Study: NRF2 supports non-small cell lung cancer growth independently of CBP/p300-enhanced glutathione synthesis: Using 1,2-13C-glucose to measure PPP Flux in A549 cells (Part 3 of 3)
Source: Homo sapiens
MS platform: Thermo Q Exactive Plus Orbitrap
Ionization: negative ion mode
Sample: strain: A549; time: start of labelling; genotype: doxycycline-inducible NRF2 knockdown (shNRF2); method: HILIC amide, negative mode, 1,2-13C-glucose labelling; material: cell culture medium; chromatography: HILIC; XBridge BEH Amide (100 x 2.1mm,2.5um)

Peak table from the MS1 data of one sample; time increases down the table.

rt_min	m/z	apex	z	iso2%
4.76	155.063	8.1e4	-	-
4.77	382.066	1.6e5	-	-
4.77	141.021	8.7e4	-	-
4.77	379.065	8.3e4	-	-
4.77	117.927	1.2e6	-	-
4.77	362.733	1.3e5	-	-
4.77	249.100	1.0e5	-	-
4.78	135.944	4.3e5	-	-
4.78	147.029	1.0e5	-	-
4.78	134.894	2.2e5	-	-
4.79	288.542	8.0e4	-	-
4.79	382.400	9.1e4	-	-
4.80	350.861	2.2e5	-	-
4.80	248.985	1.2e5	-	-
4.80	154.995	7.0e4	-	-
4.80	272.883	1.2e6	-	-
4.80	248.846	9.7e4	-	-
4.80	143.020	8.6e4	-	-
4.80	283.788	8.2e4	-	-
4.81	288.040	2.6e5	-	-
4.81	125.899	2.7e5	-	-
4.81	566.598	2.0e5	-	-
4.81	178.842	7.1e4	-	-
4.81	187.097	6.9e4	-	-
4.82	378.065	1.6e5	-	-
4.83	385.058	1.7e5	-	-
4.83	61.019	1.7e5	-	-
4.83	505.087	7.5e4	-	-
4.83	142.016	5.3e5	-	-
4.83	282.545	3.1e5	-	-
4.83	288.291	1.4e5	-	-
4.83	392.051	8.2e4	-	-
4.83	351.860	7.9e4	-	-
4.83	110.024	7.2e4	-	-
4.83	169.086	6.7e4	-	-
4.84	116.933	4.9e5	-	-
4.84	303.013	1.3e5	-	-
4.84	248.963	1.1e5	-	-
4.84	271.547	8.9e4	-	-
4.84	116.923	7.0e4	-	-
4.84	384.389	4.7e5	3	-
4.84	274.880	1.4e5	-	-
4.84	325.184	1.4e5	-	-
4.84	248.960	1.2e5	-	-
4.84	391.717	1.1e5	-	-
4.84	116.886	7.7e4	-	-
4.85	123.901	8.3e5	-	-
4.85	314.930	2.8e5	-	-
4.85	391.908	2.2e5	-	-
4.85	407.081	8.0e4	-	-
4.85	140.985	2.0e5	-	-
4.85	216.900	6.8e4	-	-
4.86	117.927	1.1e6	-	-
4.86	510.763	1.1e5	-	-
4.86	124.990	1.1e5	-	-
4.86	252.924	6.7e4	-	-
4.87	288.909	1.4e5	-	-
4.87	288.542	1.0e5	-	-
4.87	284.920	8.4e4	-	-
4.87	208.934	1.2e6	-	-
4.87	121.028	6.7e5	1	-
4.87	210.931	4.6e5	-	-
4.87	136.990	4.1e5	-	-
4.87	566.096	3.0e5	1	-
4.87	185.081	6.9e4	-	-
4.87	233.924	1.4e5	-	-
4.88	125.899	3.5e5	-	-
4.88	283.538	8.0e4	-	-
4.89	362.399	1.9e5	-	-
4.89	283.046	1.1e5	-	-
4.90	382.821	1.3e5	-	-
4.90	217.106	6.9e4	-	-
4.91	236.953	8.6e5	-	-
4.91	72.992	1.7e5	-	-
4.91	249.100	9.6e4	-	-
4.91	141.070	7.6e4	-	-
4.91	311.169	1.6e5	-	-
4.91	131.034	7.3e4	-	-
4.92	134.864	7.8e4	-	-
4.92	120.021	4.5e5	-	-
4.92	248.986	1.1e5	-	-
4.92	130.930	6.9e4	-	-
4.93	282.796	3.2e5	-	-
4.93	155.063	8.8e4	-	-
4.93	297.153	8.6e4	-	-
4.93	116.968	8.4e4	-	-
4.93	379.065	7.2e4	-	-
4.94	255.196	7.4e4	-	-
4.94	248.986	1.1e5	-	-
4.94	365.064	1.0e5	-	-
4.94	141.022	8.3e4	-	-
4.95	196.903	2.7e5	-	-
4.95	368.871	7.3e4	-	-
4.95	117.927	1.2e6	-	-
4.95	370.869	7.8e4	-	-
4.95	382.066	7.4e4	-	-
4.95	116.923	7.2e4	-	-
4.96	388.317	7.3e4	-	-
4.96	358.944	6.6e4	-	-
4.96	248.846	8.9e4	-	-
4.97	127.896	1.6e5	-	-
4.97	407.082	7.0e4	-	-
4.98	154.938	8.3e4	-	-
4.98	116.886	7.9e4	-	-
4.98	154.995	7.2e4	-	-
4.98	178.842	6.8e4	-	-
4.99	199.097	7.3e4	-	-
4.99	192.911	3.9e5	-	-
4.99	125.042	3.7e5	-	-
4.99	310.648	8.3e4	-	-
4.99	304.928	7.3e4	-	-
4.99	169.873	7.1e4	-	-
5.00	391.717	7.5e4	-	-
5.00	173.003	2.0e5	-	-
5.00	250.695	7.9e4	-	-
5.01	155.064	7.7e4	-	-
5.01	116.969	7.1e4	-	-
5.02	117.927	1.0e6	-	-
5.02	116.933	4.7e5	-	-
5.02	298.060	6.9e4	-	-
5.02	217.011	1.5e5	-	-
5.02	248.986	1.2e5	-	-
5.02	379.065	9.3e4	-	-
5.02	271.547	7.7e4	-	-
5.02	290.894	6.9e4	-	-
5.03	197.048	7.1e4	-	-
5.03	248.847	8.9e4	-	-
5.04	135.944	5.4e5	-	-
5.04	125.899	3.3e5	-	-
5.04	243.702	8.4e4	-	-
5.04	143.020	1.0e5	-	-
5.05	154.939	8.5e4	-	-
5.05	117.927	1.0e6	-	-
5.05	216.992	7.0e4	-	-
5.06	135.944	4.7e5	-	-
5.06	174.992	1.6e5	-	-
5.06	209.934	1.6e5	-	-
5.07	141.010	7.2e4	-	-
5.07	125.899	3.0e5	-	-
5.07	198.983	1.0e5	-	-
5.07	249.099	9.0e4	-	-
5.07	155.063	8.9e4	-	-
5.07	141.070	7.7e4	-	-
5.07	116.968	7.3e4	-	-
5.09	373.898	6.6e4	-	-
5.09	351.860	7.9e4	-	-
5.10	114.933	5.2e5	-	-
5.10	132.867	1.2e5	-	-
5.11	388.813	1.4e5	-	-
5.11	389.063	8.6e4	-	-
5.12	117.927	1.0e6	-	-
5.12	112.954	4.1e5	-	-
5.12	125.899	3.0e5	-	-
5.12	220.970	1.7e5	-	-
5.13	511.759	1.1e5	-	-
5.13	362.733	8.4e4	-	-
5.14	273.891	8.1e4	-	-
5.14	137.026	6.9e4	-	-
5.15	310.902	2.2e5	-	-
5.15	388.562	1.5e5	-	-
5.15	252.978	1.1e5	-	-
5.15	125.899	2.9e5	-	-
5.15	511.090	2.0e5	-	-
5.15	387.026	6.7e4	-	-
5.15	510.763	9.4e4	-	-
5.16	61.971	2.7e5	-	-
5.16	383.066	2.8e5	-	-
5.16	248.847	8.6e4	-	-
5.16	141.022	7.3e4	-	-
5.17	248.987	1.1e5	-	-
5.17	95.951	4.5e5	-	-
5.18	382.821	6.8e4	-	-
5.18	385.058	6.7e4	-	-
5.19	116.933	5.0e5	-	-
5.19	155.064	8.5e4	-	-
5.19	175.000	9.4e4	-	-
5.19	141.071	6.8e4	-	-
5.20	94.979	1.1e6	-	-
5.20	383.317	2.5e5	2	-
5.20	279.000	1.1e5	-	-
5.20	116.969	7.8e4	-	-
5.20	389.063	1.0e5	-	-
5.20	248.963	8.2e4	-	-
5.21	123.901	8.4e5	-	-
5.21	286.912	3.0e5	-	-
5.21	250.981	2.7e5	-	-
5.21	63.991	2.0e5	-	-
5.21	292.891	1.5e5	-	-
5.21	129.018	1.2e5	-	-
5.21	165.021	9.0e4	-	-
5.21	125.899	3.5e5	-	-
5.23	61.019	1.3e5	-	-
5.23	85.998	9.6e4	-	-
5.23	161.913	9.1e4	-	-
5.24	155.063	8.2e4	-	-
5.24	217.106	7.4e4	-	-
5.24	116.933	5.4e5	-	-
5.24	62.003	2.6e5	-	-
5.24	141.070	6.7e4	-	-
5.25	387.026	9.7e4	-	-
5.25	249.101	8.0e4	-	-
5.25	354.086	1.1e5	-	-
5.25	116.968	7.0e4	-	-
5.27	217.011	1.3e5	-	-
5.27	511.759	9.6e4	-	-
5.27	234.921	8.8e4	-	-
5.27	137.026	8.7e4	-	-
5.27	250.361	8.4e4	-	-
5.27	135.944	5.7e5	-	-
5.27	307.957	8.7e4	-	-
5.28	125.899	3.1e5	-	-
5.28	155.007	1.0e5	-	-
5.28	232.924	7.3e5	-	-
5.28	116.933	4.8e5	-	-
5.28	383.568	1.7e5	-	-
5.28	511.425	1.6e5	-	-
5.28	248.846	8.3e4	-	-
5.29	117.927	1.0e6	-	-
5.29	309.171	7.7e4	-	-
5.29	248.963	8.4e4	-	-
5.30	154.939	8.8e4	-	-
5.30	378.065	6.8e4	-	-
5.30	310.848	6.8e4	-	-
5.30	120.021	1.9e5	-	-
5.31	116.923	7.0e4	-	-
5.31	237.951	1.9e5	-	-
5.32	388.562	1.7e5	-	-
5.32	141.010	7.2e4	-	-
5.32	362.399	6.7e4	-	-
5.32	123.901	7.8e5	-	-
5.32	248.960	1.0e5	-	-
5.32	483.588	7.7e4	-	-
5.32	165.021	7.2e4	-	-
5.33	355.978	2.3e5	-	-
5.33	315.928	1.6e5	-	-
5.33	187.097	7.2e4	-	-
5.34	117.927	9.9e5	-	-
5.34	116.933	5.2e5	-	-
5.34	136.990	4.4e5	-	-
5.34	256.961	2.0e5	-	-
5.34	134.864	7.5e4	-	-
5.34	249.100	7.4e4	-	-
5.35	130.956	1.1e5	-	-
5.37	336.899	7.6e4	-	-
5.38	61.019	1.8e5	-	-
5.38	295.920	1.1e5	-	-
5.38	288.291	1.1e5	-	-
5.38	224.877	1.1e5	-	-
5.38	222.968	8.5e4	-	-
5.38	125.899	2.9e5	-	-
5.38	137.026	9.2e4	-	-
5.38	334.938	7.2e4	-	-
5.40	117.927	9.3e5	-	-
5.40	384.724	1.1e5	-	-
5.40	155.063	8.8e4	-	-
5.40	116.968	6.9e4	-	-
5.41	137.939	2.5e5	-	-
5.41	125.899	2.4e5	-	-
5.41	130.930	6.6e4	-	-
5.41	200.023	1.0e5	-	-
5.41	248.986	1.1e5	-	-
5.42	141.022	6.8e4	-	-
5.43	217.011	1.5e5	-	-
5.43	218.999	1.0e5	-	-
5.45	154.938	8.7e4	-	-
5.45	116.887	7.0e4	-	-
5.45	94.979	1.1e6	-	-
5.45	120.021	1.5e5	-	-
5.46	125.899	2.9e5	-	-
5.46	316.982	8.0e4	-	-
5.46	137.985	7.8e4	-	-
5.46	99.924	1.0e5	-	-
5.46	248.960	9.0e4	-	-
5.47	278.000	9.8e5	-	-
5.47	125.899	2.4e5	-	-
5.47	216.992	8.0e4	-	-
5.49	76.969	1.2e5	-	-
5.49	248.846	7.5e4	-	-
5.49	116.933	4.7e5	-	-
5.49	279.997	8.4e4	-	-
5.50	115.039	5.0e5	-	-
5.50	248.963	8.0e4	-	-
5.50	248.987	1.0e5	-	-
5.50	141.021	7.2e4	-	-
5.50	123.901	8.4e5	-	-
5.51	328.070	1.2e5	-	-
5.52	116.933	4.8e5	-	-
5.52	135.944	5.7e5	-	-
5.53	325.967	9.9e4	-	-
5.53	116.933	4.6e5	-	-
5.54	155.063	8.4e4	-	-
5.54	199.097	7.1e4	-	-
5.54	249.100	6.7e4	-	-
5.54	216.992	6.6e4	-	-
5.54	125.899	3.0e5	-	-
5.55	306.251	7.6e4	-	-
5.56	120.021	1.4e5	-	-
5.57	137.026	7.4e4	-	-
5.57	123.901	7.8e5	-	-
5.57	135.944	5.2e5	-	-
5.58	117.927	8.8e5	-	-
5.59	116.933	4.5e5	-	-
5.59	118.926	2.2e5	-	-
5.59	95.980	6.8e4	-	-
5.59	125.899	3.0e5	-	-
5.59	288.291	6.9e4	-	-
5.61	306.452	7.5e4	-	-
5.62	282.545	9.7e4	-	-
5.62	116.933	4.6e5	-	-
5.62	125.899	2.8e5	-	-
5.62	99.019	7.5e4	-	-
5.63	483.838	6.7e4	-	-
5.64	327.086	1.3e5	-	-
5.64	120.021	9.9e4	-	-
5.65	123.901	7.3e5	-	-
5.65	248.846	7.1e4	-	-
5.65	425.123	2.7e5	1	-
5.66	137.026	7.9e4	-	-
5.67	116.933	4.4e5	-	-
5.67	155.064	8.1e4	-	-
5.69	125.899	3.1e5	-	-
5.70	388.562	6.7e4	-	-
5.71	117.927	7.2e5	-	-
5.73	217.011	1.2e5	-	-
5.73	282.796	7.7e4	-	-
5.74	94.979	1.1e6	1	-
5.75	116.933	4.2e5	-	-
5.76	76.969	1.0e5	-	-
5.76	243.033	1.2e5	-	-
5.76	129.055	3.4e5	-	-
5.77	125.899	3.0e5	-	-
5.78	116.933	4.0e5	-	-
5.78	61.972	1.4e5	-	-
5.78	369.097	1.3e5	-	-
5.79	155.063	9.1e4	-	-
5.79	123.901	7.8e5	-	-
5.81	248.960	6.9e4	-	-
5.83	123.901	8.2e5	-	-
5.83	248.963	6.9e4	-	-
5.84	125.899	3.9e5	-	-
5.84	398.124	4.0e5	-	-
5.84	154.938	9.0e4	-	-
5.85	116.933	4.2e5	-	-
5.85	227.092	6.9e4	-	-
5.87	62.003	1.9e5	-	-
5.87	60.031	1.5e5	-	-
5.87	155.064	8.6e4	-	-
5.87	399.126	7.1e4	-	-
5.88	115.039	5.4e5	-	-
5.88	116.933	4.1e5	-	-
5.88	61.971	1.8e5	-	-
5.88	154.939	7.9e4	-	-
5.89	123.901	8.6e5	-	-
5.89	248.987	7.4e4	-	-
5.90	469.161	1.1e5	-	-
5.91	169.877	1.6e5	-	-
5.91	186.076	1.3e5	-	-
5.91	496.161	9.4e4	-	-
5.92	94.979	9.6e5	-	-
5.92	242.103	7.2e4	-	-
5.92	224.989	3.3e5	-	-
5.92	144.065	7.2e4	-	-
5.92	268.130	6.8e4	-	-
5.93	147.011	4.0e5	-	-
5.93	155.063	7.8e4	-	-
5.94	123.901	8.2e5	-	-
5.94	159.938	9.1e4	-	-
5.94	226.985	7.9e4	-	-
5.94	267.036	7.7e4	-	-
5.95	216.994	7.0e4	-	-
5.95	173.103	1.6e5	-	-
5.96	155.007	1.1e5	-	-
5.97	248.986	7.8e4	-	-
5.99	62.003	2.1e5	-	-
6.00	217.011	1.3e5	-	-
6.00	154.938	9.0e4	-	-
6.01	155.005	2.2e5	-	-
6.01	117.927	7.0e5	-	-
6.02	135.944	4.2e5	-	-
6.02	125.899	2.9e5	-	-
6.02	76.969	1.2e5	-	-
6.03	94.979	1.0e6	-	-
6.03	511.425	6.7e4	-	-
6.03	123.901	7.1e5	-	-
6.03	116.933	4.5e5	-	-
6.04	99.924	1.0e5	-	-
6.04	130.991	6.9e4	-	-
6.04	216.992	7.7e4	-	-
6.04	125.899	3.0e5	-	-
6.04	60.019	2.0e5	-	-
6.04	511.090	9.2e4	-	-
6.04	383.568	6.9e4	-	-
6.05	137.026	7.5e4	-	-
6.05	217.106	7.0e4	-	-
6.06	155.063	8.4e4	-	-
6.06	60.031	1.5e5	-	-
6.07	116.933	4.6e5	-	-
6.08	123.901	6.3e5	-	-
6.08	511.424	1.0e5	-	-
6.09	137.026	7.4e4	-	-
